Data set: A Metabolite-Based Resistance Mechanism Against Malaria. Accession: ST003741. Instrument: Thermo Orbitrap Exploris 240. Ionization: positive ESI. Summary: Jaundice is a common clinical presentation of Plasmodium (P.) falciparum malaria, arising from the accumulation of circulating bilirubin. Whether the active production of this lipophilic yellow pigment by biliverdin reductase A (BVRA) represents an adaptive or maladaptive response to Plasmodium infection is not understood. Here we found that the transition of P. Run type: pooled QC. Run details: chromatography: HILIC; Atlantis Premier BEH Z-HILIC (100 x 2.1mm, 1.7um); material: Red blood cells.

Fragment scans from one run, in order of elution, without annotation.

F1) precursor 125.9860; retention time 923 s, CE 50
108.0442 ... 100% | 84.9597 ... 48% | 50.4619 ... 36% | 89.6772 ... 35% | 43.3136 ... 35% | 49.3354 ... 34% | 58.8135 ... 34%

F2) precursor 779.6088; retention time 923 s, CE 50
578.1185 ... 100% | 414.5470 ... 90%

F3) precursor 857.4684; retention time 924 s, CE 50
845.0258 ... 100% | 558.3212 ... 91% | 620.3301 ... 90%

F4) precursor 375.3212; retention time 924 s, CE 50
59.5672 ... 100% | 131.7269 ... 100% | 244.3249 ... 98% | 201.8112 ... 98% | 69.2803 ... 97% | 263.9432 ... 95%

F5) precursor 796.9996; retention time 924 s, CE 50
796.9571 ... 100% | 3508.8115 ... 94% | 1058.2500 ... 93% | 5133.8892 ... 89%

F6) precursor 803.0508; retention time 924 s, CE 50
713.0080 ... 100% | 125.8402 ... 94% | 286.2949 ... 84% | 344.9616 ... 82% | 348.2326 ... 79% | 161.0764 ... 76%

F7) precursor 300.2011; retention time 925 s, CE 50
247.7269 ... 100% | 292.1923 ... 96% | 56.6470 ... 89% | 58.4798 ... 83% | 52.8161 ... 82%

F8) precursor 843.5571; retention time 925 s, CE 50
110.0713 ... 100% | 120.0813 ... 28% | 129.1030 ... 28% | 93.0452 ... 13% | 94.0486 ... 12% | 106.0406 ... 12%

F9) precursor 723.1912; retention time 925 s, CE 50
147.9806 ... 100% | 232.8132 ... 98% | 245.9620 ... 96% | 113.0838 ... 90%

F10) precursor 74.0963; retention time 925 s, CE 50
74.0963 ... 100% | 46.0650 ... 10%

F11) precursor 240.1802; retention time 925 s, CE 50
124.9554 ... 100% | 119.9264 ... 98% | 179.9046 ... 98% | 111.8407 ... 85% | 59.0035 ... 84%

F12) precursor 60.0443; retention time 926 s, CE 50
60.0443 ... 100% | 43.0178 ... 39% | 42.0338 ... 3%

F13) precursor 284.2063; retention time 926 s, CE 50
132.2614 ... 100% | 56.0608 ... 99% | 65.7211 ... 97%

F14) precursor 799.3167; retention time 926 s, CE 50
5903.6284 ... 100% | 1786.8280 ... 73% | 799.5209 ... 72% | 1802.4535 ... 64% | 818.8037 ... 63%

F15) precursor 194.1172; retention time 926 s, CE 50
135.0441 ... 100% | 194.1178 ... 67% | 58.0651 ... 35% | 107.0494 ... 30%

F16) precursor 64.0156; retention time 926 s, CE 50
49.5991 ... 100% | 55.6992 ... 91% | 59.6863 ... 88% | 40.8981 ... 87% | 43.1341 ... 85% | 56.3039 ... 85% | 59.0111 ... 82% | 41.3856 ... 81% | 55.5918 ... 81% | 50.3833 ... 80% | 60.2800 ... 80% | 48.0324 ... 80% | 55.6362 ... 79% | 60.2648 ... 79%

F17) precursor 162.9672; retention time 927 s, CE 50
94.5225 ... 100% | 41.9420 ... 100% | 44.7695 ... 98% | 49.5475 ... 91% | 51.2314 ... 88%

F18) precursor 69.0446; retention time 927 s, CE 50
69.0447 ... 100%

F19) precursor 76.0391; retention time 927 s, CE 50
76.0394 ... 100% | 54.5417 ... 39% | 49.8227 ... 36% | 49.3695 ... 32%

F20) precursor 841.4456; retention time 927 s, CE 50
433.8494 ... 100%

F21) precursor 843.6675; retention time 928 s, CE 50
1100.3528 ... 100% | 1228.6306 ... 96% | 1569.9763 ... 90%

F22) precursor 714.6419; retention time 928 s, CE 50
523.3411 ... 100% | 618.7388 ... 100% | 591.5290 ... 88% | 673.4716 ... 87% | 567.1384 ... 85% | 486.8730 ... 85% | 405.9244 ... 83% | 619.2585 ... 82% | 404.2552 ... 79% | 600.5422 ... 78% | 460.1493 ... 78% | 520.9636 ... 77% | 476.4990 ... 76% | 441.9879 ... 76%

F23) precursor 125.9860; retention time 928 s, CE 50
84.9599 ... 100% | 108.0444 ... 84% | 42.1389 ... 46% | 58.6750 ... 43% | 66.1535 ... 41% | 52.8807 ... 41% | 60.4375 ... 41% | 53.1448 ... 39%

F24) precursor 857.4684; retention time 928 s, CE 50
1142.1470 ... 100% | 4295.1519 ... 71% | 857.3895 ... 65% | 933.9371 ... 63% | 909.6786 ... 50%

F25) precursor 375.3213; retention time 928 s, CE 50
248.3513 ... 100% | 190.7729 ... 92% | 228.4252 ... 89% | 53.7208 ... 82% | 326.0746 ... 79% | 63.1171 ... 69%

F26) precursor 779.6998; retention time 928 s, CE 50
471.4585 ... 100% | 479.4576 ... 98%

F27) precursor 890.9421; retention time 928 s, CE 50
442.6561 ... 100%

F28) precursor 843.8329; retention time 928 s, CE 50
638.8995 ... 100% | 703.4369 ... 94%

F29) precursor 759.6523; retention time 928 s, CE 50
110.0714 ... 100% | 84.0808 ... 57% | 86.0965 ... 57% | 657.1323 ... 37% | 129.1014 ... 31% | 120.0810 ... 30% | 105.0977 ... 26%

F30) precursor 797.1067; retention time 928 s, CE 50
673.2155 ... 100% | 496.0131 ... 90% | 773.7261 ... 86% | 709.0938 ... 85% | 540.3974 ... 84% | 766.1444 ... 83% | 697.6652 ... 81% | 458.1632 ... 79% | 574.3669 ... 78% | 744.6144 ... 77% | 490.2179 ... 77% | 709.9821 ... 76% | 602.8430 ... 75% | 737.4458 ... 74%

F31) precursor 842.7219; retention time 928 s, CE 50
110.0710 ... 100% | 129.1025 ... 75% | 110.1127 ... 41% | 114.9771 ... 38% | 111.0350 ... 38%

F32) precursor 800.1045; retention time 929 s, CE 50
569.9230 ... 100% | 662.5069 ... 93% | 543.4301 ... 89%

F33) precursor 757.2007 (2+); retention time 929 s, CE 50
1404.3700 ... 100% | 156.1144 ... 100% | 465.9524 ... 97% | 285.4295 ... 91% | 151.2985 ... 76%

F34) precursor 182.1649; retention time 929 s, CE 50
77.8541 ... 100% | 123.7469 ... 82% | 111.6992 ... 80% | 41.8696 ... 78%

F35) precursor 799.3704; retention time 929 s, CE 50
5195.6367 ... 100% | 2687.9373 ... 85% | 799.3673 ... 76% | 1713.7397 ... 63%

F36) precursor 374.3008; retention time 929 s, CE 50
266.2006 ... 100% | 138.7129 ... 97%

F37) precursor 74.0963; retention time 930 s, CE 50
74.0964 ... 100% | 46.0651 ... 11%

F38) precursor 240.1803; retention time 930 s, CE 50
93.5672 ... 100% | 52.1538 ... 94%

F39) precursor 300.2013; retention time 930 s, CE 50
276.3192 ... 100% | 114.9765 ... 92% | 172.8368 ... 87% | 50.9805 ... 85%

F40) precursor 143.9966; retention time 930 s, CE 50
72.0809 ... 100% | 70.9941 ... 39% | 95.0667 ... 37% | 110.8427 ... 33% | 42.0005 ... 32% | 76.9471 ... 32% | 64.0371 ... 31%

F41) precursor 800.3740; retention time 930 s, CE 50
110.0719 ... 100% | 112.2362 ... 84% | 241.0753 ... 80% | 455.2377 ... 80% | 134.3021 ... 76% | 365.6289 ... 73%

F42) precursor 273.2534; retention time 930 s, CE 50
67.6670 ... 100% | 100.2203 ... 93%

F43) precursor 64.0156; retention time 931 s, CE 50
53.6602 ... 100% | 48.2697 ... 91% | 47.3062 ... 89% | 40.8464 ... 89% | 59.2589 ... 86% | 57.7941 ... 86% | 43.5006 ... 85% | 59.5330 ... 83% | 48.1780 ... 82% | 45.1019 ... 80% | 52.2114 ... 79% | 48.3259 ... 79% | 50.5132 ... 77% | 58.2518 ... 75%

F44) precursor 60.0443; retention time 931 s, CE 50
60.0443 ... 100% | 43.0178 ... 38% | 42.0337 ... 2%

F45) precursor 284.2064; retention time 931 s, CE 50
228.4318 ... 100% | 123.0779 ... 66% | 76.7521 ... 65% | 112.4835 ... 65% | 77.2057 ... 65% | 113.1977 ... 63% | 65.8338 ... 61% | 119.0360 ... 57% | 66.5279 ... 55%

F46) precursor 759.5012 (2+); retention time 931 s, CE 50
1449.2970 ... 100% | 1189.2660 ... 98% | 1117.7897 ... 95% | 407.9867 ... 95% | 911.2278 ... 93% | 600.6182 ... 92% | 265.3729 ... 91% | 1483.7180 ... 90% | 196.4246 ... 90% | 934.8436 ... 89% | 794.4640 ... 89% | 410.3674 ... 87% | 859.4509 ... 86% | 768.5885 ... 85%

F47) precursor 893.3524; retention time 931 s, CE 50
832.4424 ... 100%

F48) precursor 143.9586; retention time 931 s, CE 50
72.0811 ... 100% | 106.7636 ... 34% | 127.2830 ... 33% | 57.1249 ... 30% | 77.8284 ... 29% | 108.6074 ... 29% | 58.6201 ... 27%

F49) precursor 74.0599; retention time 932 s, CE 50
46.0651 ... 100% | 74.0603 ... 8%

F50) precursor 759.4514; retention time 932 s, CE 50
110.0714 ... 100% | 86.0967 ... 59% | 84.0805 ... 47% | 120.0809 ... 36% | 129.1027 ... 32% | 123.0005 ... 31% | 545.4686 ... 31%

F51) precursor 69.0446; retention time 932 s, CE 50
69.0447 ... 100% | 48.3811 ... 8% | 54.6036 ... 8% | 40.5266 ... 8%

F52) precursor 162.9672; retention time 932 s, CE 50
48.2638 ... 100% | 43.0645 ... 99% | 63.6367 ... 88% | 112.2727 ... 86% | 70.0121 ... 83% | 75.9261 ... 81%

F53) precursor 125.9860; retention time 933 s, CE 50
108.0449 ... 100% | 84.9593 ... 68% | 80.0492 ... 66% | 82.4793 ... 59% | 74.7141 ... 58% | 105.1493 ... 56%

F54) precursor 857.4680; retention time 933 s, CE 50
508.5190 ... 100%

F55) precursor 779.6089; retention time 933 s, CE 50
423.9947 ... 100%

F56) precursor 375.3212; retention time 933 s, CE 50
228.4262 ... 100% | 81.2013 ... 53% | 129.1255 ... 50% | 239.8007 ... 49% | 126.4036 ... 49% | 155.6362 ... 48% | 68.6368 ... 45%

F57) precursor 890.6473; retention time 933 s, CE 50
5182.0049 ... 100% | 1014.9767 ... 73% | 913.7390 ... 72%

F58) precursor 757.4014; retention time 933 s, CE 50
110.0715 ... 100% | 84.0807 ... 68% | 174.0862 ... 54% | 397.1903 ... 44% | 381.6990 ... 43%

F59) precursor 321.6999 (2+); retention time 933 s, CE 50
127.0503 ... 100% | 84.0809 ... 98% | 472.0211 ... 97% | 104.1454 ... 89% | 408.4333 ... 87% | 88.0998 ... 87% | 109.5472 ... 86% | 75.5517 ... 85% | 503.8264 ... 83% | 94.0894 ... 83% | 204.7866 ... 80% | 217.9145 ... 76% | 73.2913 ... 71%

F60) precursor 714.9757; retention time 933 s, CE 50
603.9631 ... 100%
